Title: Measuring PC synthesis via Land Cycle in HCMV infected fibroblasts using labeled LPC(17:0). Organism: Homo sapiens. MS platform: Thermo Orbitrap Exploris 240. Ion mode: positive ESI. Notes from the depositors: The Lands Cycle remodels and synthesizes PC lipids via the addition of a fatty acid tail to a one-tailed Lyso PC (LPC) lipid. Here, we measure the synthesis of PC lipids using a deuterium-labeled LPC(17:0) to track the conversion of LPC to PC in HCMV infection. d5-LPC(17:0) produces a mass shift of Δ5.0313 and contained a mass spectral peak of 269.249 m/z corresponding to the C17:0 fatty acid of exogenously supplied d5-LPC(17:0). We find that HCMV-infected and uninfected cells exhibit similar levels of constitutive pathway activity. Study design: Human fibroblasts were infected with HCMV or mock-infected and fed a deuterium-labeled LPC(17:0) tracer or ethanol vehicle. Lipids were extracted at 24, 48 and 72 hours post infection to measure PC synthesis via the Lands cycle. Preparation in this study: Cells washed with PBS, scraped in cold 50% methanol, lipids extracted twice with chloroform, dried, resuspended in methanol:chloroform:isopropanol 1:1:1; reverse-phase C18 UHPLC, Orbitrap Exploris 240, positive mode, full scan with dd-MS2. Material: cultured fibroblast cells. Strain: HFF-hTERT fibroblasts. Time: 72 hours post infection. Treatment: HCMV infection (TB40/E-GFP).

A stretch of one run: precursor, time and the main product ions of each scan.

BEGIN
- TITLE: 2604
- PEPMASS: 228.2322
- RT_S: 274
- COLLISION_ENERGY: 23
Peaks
228.232 = 100
END

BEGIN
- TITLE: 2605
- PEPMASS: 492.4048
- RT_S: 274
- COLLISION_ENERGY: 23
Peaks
53.054 = 56
69.090 = 50
99.852 = 54
102.128 = 93
105.917 = 53
145.957 = 51
184.074 = 100
216.784 = 53
289.728 = 53
449.196 = 63
END

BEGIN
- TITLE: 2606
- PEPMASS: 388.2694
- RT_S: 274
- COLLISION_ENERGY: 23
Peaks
55.260 = 82
78.619 = 88
138.203 = 100
177.682 = 100
205.378 = 82
223.090 = 95
END

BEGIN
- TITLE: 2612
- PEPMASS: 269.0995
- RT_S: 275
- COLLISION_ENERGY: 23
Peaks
57.070 = 1
139.003 = 7
157.013 = 8
269.099 = 100
END

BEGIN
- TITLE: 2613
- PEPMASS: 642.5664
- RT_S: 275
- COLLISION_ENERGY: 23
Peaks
84.882 = 18
102.128 = 100
103.958 = 23
148.122 = 20
173.790 = 21
237.002 = 20
271.167 = 18
390.700 = 19
411.500 = 19
496.176 = 19
540.301 = 22
640.072 = 19
END

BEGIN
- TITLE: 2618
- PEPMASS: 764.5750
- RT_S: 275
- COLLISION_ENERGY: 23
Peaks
85.101 = 4
102.128 = 100
482.382 = 4
500.395 = 33
607.391 = 17
663.453 = 25
END

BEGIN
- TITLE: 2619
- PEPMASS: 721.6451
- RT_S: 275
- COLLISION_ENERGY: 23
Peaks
184.074 = 2
202.066 = 2
239.189 = 2
243.021 = 2
265.230 = 2
294.971 = 2
389.252 = 1
412.750 = 2
421.087 = 2
542.814 = 2
721.644 = 100
END

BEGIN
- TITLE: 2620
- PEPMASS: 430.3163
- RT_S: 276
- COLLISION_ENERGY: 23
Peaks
54.986 = 34
311.295 = 35
337.943 = 33
342.018 = 54
359.029 = 43
360.028 = 100
END

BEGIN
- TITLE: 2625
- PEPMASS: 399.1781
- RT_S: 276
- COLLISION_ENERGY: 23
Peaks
57.070 = 2
81.070 = 2
101.137 = 2
116.107 = 4
134.117 = 5
134.135 = 2
199.072 = 3
211.896 = 2
296.295 = 5
380.352 = 2
381.356 = 2
399.178 = 100
END

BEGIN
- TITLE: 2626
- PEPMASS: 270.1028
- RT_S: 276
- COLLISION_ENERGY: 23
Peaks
84.089 = 1
89.873 = 1
139.003 = 2
140.006 = 1
157.013 = 2
168.789 = 1
216.020 = 1
236.829 = 1
270.103 = 100
END

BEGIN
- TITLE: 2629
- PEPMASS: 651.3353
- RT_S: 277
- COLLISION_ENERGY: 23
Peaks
173.825 = 1
175.955 = 1
184.073 = 2
205.001 = 1
339.708 = 1
351.299 = 1
369.311 = 1
444.158 = 1
503.191 = 1
577.262 = 6
595.272 = 1
651.335 = 100
END

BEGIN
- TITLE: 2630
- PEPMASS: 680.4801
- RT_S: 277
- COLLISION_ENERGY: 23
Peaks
87.888 = 90
92.865 = 88
155.197 = 100
179.024 = 92
225.786 = 92
233.226 = 82
246.849 = 90
END

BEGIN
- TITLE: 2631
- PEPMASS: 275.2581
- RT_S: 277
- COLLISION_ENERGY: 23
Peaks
61.974 = 77
90.959 = 75
107.070 = 100
179.021 = 73
190.075 = 88
208.819 = 68
259.034 = 76
END

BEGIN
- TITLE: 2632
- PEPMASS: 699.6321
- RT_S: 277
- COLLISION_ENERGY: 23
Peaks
101.006 = 28
102.128 = 100
221.084 = 29
232.232 = 32
239.095 = 57
245.296 = 30
266.712 = 32
295.103 = 42
323.355 = 27
374.754 = 28
398.333 = 27
459.033 = 31
END

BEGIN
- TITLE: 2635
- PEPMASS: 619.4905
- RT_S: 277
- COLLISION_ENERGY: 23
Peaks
99.922 = 1
184.073 = 1
186.069 = 1
194.109 = 1
242.063 = 1
344.334 = 1
619.490 = 100
END

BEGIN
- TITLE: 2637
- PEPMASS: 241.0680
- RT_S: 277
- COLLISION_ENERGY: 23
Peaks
60.008 = 59
111.106 = 55
202.964 = 61
209.190 = 67
221.225 = 58
227.021 = 55
241.068 = 100
END

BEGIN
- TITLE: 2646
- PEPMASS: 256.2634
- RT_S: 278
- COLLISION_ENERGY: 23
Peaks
256.263 = 100
END

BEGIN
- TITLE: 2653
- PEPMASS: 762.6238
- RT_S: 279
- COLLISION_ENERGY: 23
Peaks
89.873 = 1
100.112 = 1
131.063 = 1
177.112 = 1
202.089 = 1
299.061 = 1
301.059 = 1
361.651 = 1
363.174 = 1
439.981 = 1
480.371 = 1
498.379 = 4
500.393 = 1
505.109 = 1
528.759 = 1
571.323 = 1
692.976 = 1
762.624 = 100
END

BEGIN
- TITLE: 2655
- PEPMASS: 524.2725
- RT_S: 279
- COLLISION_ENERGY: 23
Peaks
104.107 = 3
184.073 = 100
185.077 = 9
186.078 = 6
463.220 = 4
481.231 = 3
524.272 = 90
END

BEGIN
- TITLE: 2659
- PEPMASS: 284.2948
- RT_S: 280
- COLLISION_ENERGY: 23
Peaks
284.295 = 100
END

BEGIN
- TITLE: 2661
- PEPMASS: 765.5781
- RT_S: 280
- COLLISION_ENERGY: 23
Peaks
102.128 = 100
103.131 = 19
203.179 = 4
239.789 = 4
369.399 = 5
500.393 = 25
501.399 = 23
607.390 = 5
608.395 = 14
664.456 = 29
END

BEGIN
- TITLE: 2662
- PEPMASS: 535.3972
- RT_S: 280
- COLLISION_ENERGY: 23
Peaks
80.048 = 1
83.867 = 1
155.998 = 1
178.043 = 1
231.777 = 1
281.050 = 2
299.061 = 5
414.802 = 1
415.037 = 3
503.108 = 3
535.396 = 100
END

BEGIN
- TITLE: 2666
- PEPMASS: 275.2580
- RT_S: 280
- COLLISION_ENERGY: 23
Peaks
170.915 = 80
210.040 = 81
242.972 = 86
253.280 = 100
END

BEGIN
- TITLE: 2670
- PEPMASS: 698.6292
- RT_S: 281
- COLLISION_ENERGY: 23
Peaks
102.128 = 100
184.073 = 38
211.965 = 7
221.084 = 15
225.043 = 10
239.095 = 24
295.103 = 29
299.061 = 7
369.122 = 19
END

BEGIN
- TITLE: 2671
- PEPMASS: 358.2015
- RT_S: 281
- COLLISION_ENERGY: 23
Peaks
358.368 = 100
END

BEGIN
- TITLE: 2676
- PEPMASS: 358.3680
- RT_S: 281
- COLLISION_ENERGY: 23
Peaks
358.368 = 100
END

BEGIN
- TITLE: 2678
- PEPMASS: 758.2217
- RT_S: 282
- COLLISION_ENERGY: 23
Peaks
102.128 = 19
132.908 = 6
167.055 = 13
221.085 = 22
225.043 = 8
239.095 = 27
281.051 = 45
299.062 = 100
336.269 = 6
341.019 = 17
355.070 = 44
359.028 = 37
415.036 = 44
429.088 = 65
503.107 = 64
673.317 = 27
END

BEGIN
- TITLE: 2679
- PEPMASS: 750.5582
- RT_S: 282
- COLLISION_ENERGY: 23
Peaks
82.898 = 9
88.112 = 100
188.965 = 9
202.066 = 15
204.032 = 8
232.168 = 7
308.057 = 7
358.215 = 7
448.966 = 9
663.453 = 19
END

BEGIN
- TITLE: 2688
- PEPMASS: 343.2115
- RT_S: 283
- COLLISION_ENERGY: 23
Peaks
61.049 = 94
142.954 = 96
323.844 = 100
END

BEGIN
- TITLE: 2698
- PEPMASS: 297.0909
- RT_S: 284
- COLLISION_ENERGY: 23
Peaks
88.119 = 1
205.250 = 1
234.819 = 1
281.052 = 1
297.091 = 100
END

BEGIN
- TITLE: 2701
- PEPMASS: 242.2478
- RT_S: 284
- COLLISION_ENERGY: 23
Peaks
242.248 = 100
END

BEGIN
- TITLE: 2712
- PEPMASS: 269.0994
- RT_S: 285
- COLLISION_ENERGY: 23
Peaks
139.002 = 1
157.013 = 1
269.099 = 100
END

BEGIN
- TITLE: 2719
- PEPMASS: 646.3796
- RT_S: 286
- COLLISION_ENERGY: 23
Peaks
82.968 = 28
127.039 = 23
184.073 = 100
300.319 = 27
342.731 = 24
356.192 = 25
369.082 = 32
507.699 = 23
END

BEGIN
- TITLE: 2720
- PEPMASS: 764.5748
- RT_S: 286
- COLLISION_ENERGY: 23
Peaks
85.101 = 4
102.128 = 100
482.385 = 5
500.394 = 29
551.327 = 4
607.389 = 14
663.453 = 21
END

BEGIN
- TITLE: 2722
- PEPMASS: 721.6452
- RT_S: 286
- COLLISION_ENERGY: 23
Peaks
184.073 = 2
202.065 = 2
286.716 = 1
364.720 = 1
591.459 = 3
721.645 = 100
END

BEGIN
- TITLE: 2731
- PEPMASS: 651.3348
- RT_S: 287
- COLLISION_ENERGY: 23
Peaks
184.073 = 6
185.077 = 1
577.262 = 2
595.272 = 1
651.334 = 100
END

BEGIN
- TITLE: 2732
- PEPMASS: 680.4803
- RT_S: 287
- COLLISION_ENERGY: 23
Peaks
75.902 = 52
81.886 = 46
103.958 = 44
184.073 = 100
270.006 = 44
397.344 = 54
425.984 = 45
562.217 = 44
579.608 = 44
644.596 = 46
END

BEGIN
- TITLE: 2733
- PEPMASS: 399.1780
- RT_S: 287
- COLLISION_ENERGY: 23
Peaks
57.070 = 2
64.045 = 1
81.070 = 3
116.107 = 4
127.112 = 4
134.118 = 5
135.127 = 1
199.073 = 1
280.199 = 2
299.161 = 2
380.352 = 4
381.355 = 3
399.178 = 100
END

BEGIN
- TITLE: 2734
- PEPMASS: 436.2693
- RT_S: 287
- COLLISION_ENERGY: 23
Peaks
100.114 = 93
162.153 = 92
181.135 = 88
188.925 = 100
344.275 = 83
383.169 = 89
END

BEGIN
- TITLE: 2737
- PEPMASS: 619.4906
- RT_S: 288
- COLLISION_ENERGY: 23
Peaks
129.076 = 1
174.063 = 1
184.073 = 1
193.966 = 1
197.154 = 1
285.320 = 1
427.456 = 1
571.606 = 1
577.286 = 1
619.490 = 100
END

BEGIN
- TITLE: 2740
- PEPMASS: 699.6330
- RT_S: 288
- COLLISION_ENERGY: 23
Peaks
102.128 = 100
103.131 = 17
184.073 = 70
185.096 = 15
221.084 = 16
239.095 = 23
399.964 = 14
405.813 = 15
665.458 = 24
END

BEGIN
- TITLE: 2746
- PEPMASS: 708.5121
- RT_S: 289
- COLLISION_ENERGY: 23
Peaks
96.095 = 4
184.074 = 6
194.186 = 4
286.816 = 4
350.338 = 4
551.330 = 18
607.391 = 65
654.594 = 5
663.453 = 100
END

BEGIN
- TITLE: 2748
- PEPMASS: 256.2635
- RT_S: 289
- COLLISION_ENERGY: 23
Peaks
256.263 = 100
END

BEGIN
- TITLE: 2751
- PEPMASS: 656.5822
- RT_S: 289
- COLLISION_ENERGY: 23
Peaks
88.112 = 79
202.066 = 54
205.776 = 34
286.956 = 35
312.980 = 43
330.993 = 100
336.891 = 37
503.299 = 36
623.095 = 34
END

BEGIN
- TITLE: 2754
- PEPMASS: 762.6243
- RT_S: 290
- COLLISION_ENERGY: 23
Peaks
100.112 = 1
202.066 = 1
498.378 = 4
500.395 = 1
762.624 = 100
END

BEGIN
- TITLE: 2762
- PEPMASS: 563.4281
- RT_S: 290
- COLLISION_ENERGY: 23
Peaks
563.428 = 100
END

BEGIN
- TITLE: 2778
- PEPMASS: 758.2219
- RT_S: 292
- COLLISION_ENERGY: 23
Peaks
102.128 = 13
149.045 = 10
167.055 = 10
202.089 = 9
202.816 = 4
221.085 = 13
225.043 = 11
239.095 = 18
281.052 = 25
295.103 = 8
299.062 = 100
303.995 = 5
313.114 = 7
341.017 = 5
355.069 = 39
359.029 = 41
415.037 = 33
429.089 = 55
475.001 = 5
503.108 = 54
673.317 = 31
758.217 = 6
END

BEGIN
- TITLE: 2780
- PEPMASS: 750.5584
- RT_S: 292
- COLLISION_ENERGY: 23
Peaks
88.112 = 100
143.042 = 4
163.162 = 4
237.994 = 4
422.789 = 4
607.391 = 12
640.978 = 4
663.453 = 12
707.288 = 4
END

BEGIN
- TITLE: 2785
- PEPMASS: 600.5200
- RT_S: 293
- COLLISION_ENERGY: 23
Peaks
75.957 = 20
80.921 = 20
184.073 = 100
202.066 = 34
266.759 = 20
270.911 = 22
286.300 = 20
415.254 = 41
506.122 = 20
END

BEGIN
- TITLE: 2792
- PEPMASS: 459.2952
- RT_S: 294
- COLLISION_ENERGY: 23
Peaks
63.982 = 71
227.094 = 81
294.215 = 80
417.238 = 100
END

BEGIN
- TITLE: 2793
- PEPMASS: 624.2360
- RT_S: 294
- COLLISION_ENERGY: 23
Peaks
139.859 = 24
184.073 = 64
221.085 = 53
225.042 = 31
239.095 = 53
295.103 = 100
369.123 = 54
441.652 = 23
490.882 = 26
551.599 = 31
END

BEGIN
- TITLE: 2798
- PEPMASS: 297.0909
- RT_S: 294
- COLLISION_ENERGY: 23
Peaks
103.076 = 1
244.749 = 1
281.051 = 2
290.686 = 1
297.091 = 100
END

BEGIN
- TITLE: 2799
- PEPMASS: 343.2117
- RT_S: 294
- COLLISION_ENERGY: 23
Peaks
54.044 = 60
84.010 = 50
202.066 = 100
321.918 = 57
END

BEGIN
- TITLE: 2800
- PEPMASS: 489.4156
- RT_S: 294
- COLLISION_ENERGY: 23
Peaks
90.000 = 8
98.070 = 7
101.100 = 7
167.849 = 6
337.215 = 7
377.188 = 52
384.180 = 7
418.996 = 10
433.250 = 67
471.404 = 42
489.415 = 100
END

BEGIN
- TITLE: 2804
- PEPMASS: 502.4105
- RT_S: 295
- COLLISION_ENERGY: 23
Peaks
72.103 = 24
75.964 = 24
135.921 = 26
144.108 = 27
159.002 = 26
169.191 = 26
299.061 = 59
341.269 = 75
393.028 = 25
415.036 = 61
459.248 = 100
END

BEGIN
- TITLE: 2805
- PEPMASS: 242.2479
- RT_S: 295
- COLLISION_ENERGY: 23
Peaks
62.939 = 1
67.006 = 1
233.207 = 1
240.046 = 1
242.248 = 100
END

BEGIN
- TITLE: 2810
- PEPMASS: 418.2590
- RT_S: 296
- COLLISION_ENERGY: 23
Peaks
65.921 = 100
72.942 = 94
80.055 = 90
123.897 = 81
130.848 = 97
169.134 = 93
403.211 = 83
END

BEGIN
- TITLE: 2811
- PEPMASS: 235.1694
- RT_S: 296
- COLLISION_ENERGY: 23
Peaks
217.195 = 2
235.169 = 100
END

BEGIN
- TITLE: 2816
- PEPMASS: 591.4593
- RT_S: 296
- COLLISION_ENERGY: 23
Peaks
591.459 = 100
END

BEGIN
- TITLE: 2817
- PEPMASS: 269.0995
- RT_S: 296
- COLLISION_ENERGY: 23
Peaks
108.982 = 2
125.856 = 2
150.083 = 2
157.013 = 2
227.882 = 2
262.252 = 2
269.099 = 100
END

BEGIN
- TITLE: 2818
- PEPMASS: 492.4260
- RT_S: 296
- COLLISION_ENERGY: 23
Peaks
85.101 = 49
102.128 = 100
156.108 = 44
475.402 = 72
END

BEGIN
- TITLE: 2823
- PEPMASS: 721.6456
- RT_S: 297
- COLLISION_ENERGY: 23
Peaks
380.316 = 2
433.784 = 1
591.461 = 3
721.644 = 100
END

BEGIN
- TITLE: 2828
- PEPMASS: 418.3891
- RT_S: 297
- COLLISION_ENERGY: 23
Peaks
89.907 = 2
177.220 = 2
273.806 = 2
363.172 = 5
403.213 = 2
418.389 = 100
END
